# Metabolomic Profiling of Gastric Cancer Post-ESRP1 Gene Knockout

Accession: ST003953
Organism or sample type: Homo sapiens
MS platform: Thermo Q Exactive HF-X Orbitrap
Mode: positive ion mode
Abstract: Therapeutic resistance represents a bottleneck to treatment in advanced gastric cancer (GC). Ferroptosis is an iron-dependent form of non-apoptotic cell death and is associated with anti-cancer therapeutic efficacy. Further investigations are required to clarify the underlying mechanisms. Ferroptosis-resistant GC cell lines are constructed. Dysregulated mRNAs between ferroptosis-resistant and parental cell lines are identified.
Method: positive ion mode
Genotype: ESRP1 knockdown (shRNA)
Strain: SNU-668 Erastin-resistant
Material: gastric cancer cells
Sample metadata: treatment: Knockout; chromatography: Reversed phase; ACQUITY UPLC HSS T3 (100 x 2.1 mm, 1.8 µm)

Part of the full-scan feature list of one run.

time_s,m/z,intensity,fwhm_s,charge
380,261.1304,1.5e6,17,-
380,784.5831,1.3e6,17,-
380,339.2134,1.2e6,4,-
380,293.2834,9.1e5,4,-
380,223.1299,9.1e5,4,-
380,329.1667,8.9e5,3,-
380,214.1799,4.3e6,2,-
380,463.3026,4.1e6,3,1
380,84.0670,3.7e6,8,-
380,84.0842,3.4e6,12,-
380,173.0783,2.9e6,24,-
380,542.3211,2.1e6,4,-
380,200.1643,2.0e6,4,-
380,458.3465,1.7e6,3,-
380,282.1931,1.6e6,5,-
380,478.2910,1.4e6,5,-
380,167.1541,1.3e6,24,-
380,258.2425,1.3e6,2,-
380,311.2186,1.2e6,3,-
380,702.5046,8.8e5,2,-
381,285.2975,3.0e6,21,-
381,419.2745,2.6e6,3,-
381,337.2730,2.1e6,6,-
381,319.1511,2.0e6,8,-
381,359.2034,1.9e6,18,-
381,357.1463,1.6e6,6,-
381,136.0215,1.6e6,38,-
381,632.3563,1.3e6,2,-
381,89.5072,1.2e6,5,-
381,186.1487,1.1e6,3,-
381,88.0972,8.5e5,15,-
381,520.3388,8.3e6,4,1
381,235.2052,5.9e6,3,-
381,531.2735,4.7e6,2,1
381,217.1948,2.7e6,3,-
381,170.1174,2.0e6,4,-
381,548.2986,1.5e6,2,-
381,112.0182,1.0e6,3,-
381,256.2710,8.1e5,4,-
382,245.1356,1.2e7,22,1
382,172.1330,1.2e7,4,1
382,456.4400,5.6e6,4,1
382,352.2451,3.1e6,4,-
382,758.5683,3.0e6,17,-
382,294.2422,2.9e6,4,-
382,84.0961,2.7e6,4,-
382,368.2190,2.4e6,4,-
382,122.0965,2.3e6,31,-
382,504.3073,2.2e6,4,-
382,363.2246,1.9e6,15,-
382,112.8959,1.6e6,20,-
382,363.2888,1.4e6,4,-
382,551.3183,1.4e6,4,-
382,155.1066,1.4e6,5,-
382,277.2157,1.3e6,4,-
382,153.0909,1.3e6,2,-
382,706.5369,1.1e6,3,-
382,127.1118,1.0e6,7,-
382,188.1279,2.4e6,2,-
382,131.1624,2.2e6,18,-
382,194.1150,2.0e6,4,-
382,600.4670,1.7e6,3,-
382,556.4410,1.6e6,3,-
382,215.1251,1.2e6,10,-
382,328.3204,1.2e6,2,-
382,113.1075,1.1e6,12,-
382,410.0257,9.2e5,2,-
383,273.1667,2.2e6,8,-
383,436.2813,1.7e6,5,-
383,249.1569,1.2e6,15,-
383,417.2448,1.0e6,6,-
383,337.2341,9.9e6,3,1
383,243.2104,5.0e6,4,1
383,362.2657,2.3e6,2,-
383,512.4149,2.3e6,4,-
383,233.2261,1.2e6,3,-
383,173.1324,1.2e6,4,-
383,300.2292,1.2e6,3,-
383,353.2080,9.6e5,3,-
383,123.9408,7.9e5,6,-
384,240.2319,1.2e7,4,1
384,340.2836,3.8e6,3,1
384,465.3082,3.0e6,2,-
384,546.3548,2.6e6,4,1
384,728.5206,2.2e6,8,-
384,324.2889,2.0e6,3,-
384,528.4610,1.5e6,4,-
384,810.5975,1.5e6,11,-
384,84.0859,1.5e6,17,-
384,217.1045,1.2e6,15,-
384,482.3231,1.2e6,3,-
384,474.3521,1.0e6,5,-
384,222.1849,1.0e6,3,-
384,154.9901,9.9e5,3,-
384,730.5352,8.8e5,6,-
384,281.1955,4.2e6,33,-
384,245.1746,3.3e6,10,-
384,371.1622,3.3e6,5,-
384,336.3252,2.3e6,4,-
384,508.3384,2.3e6,4,-
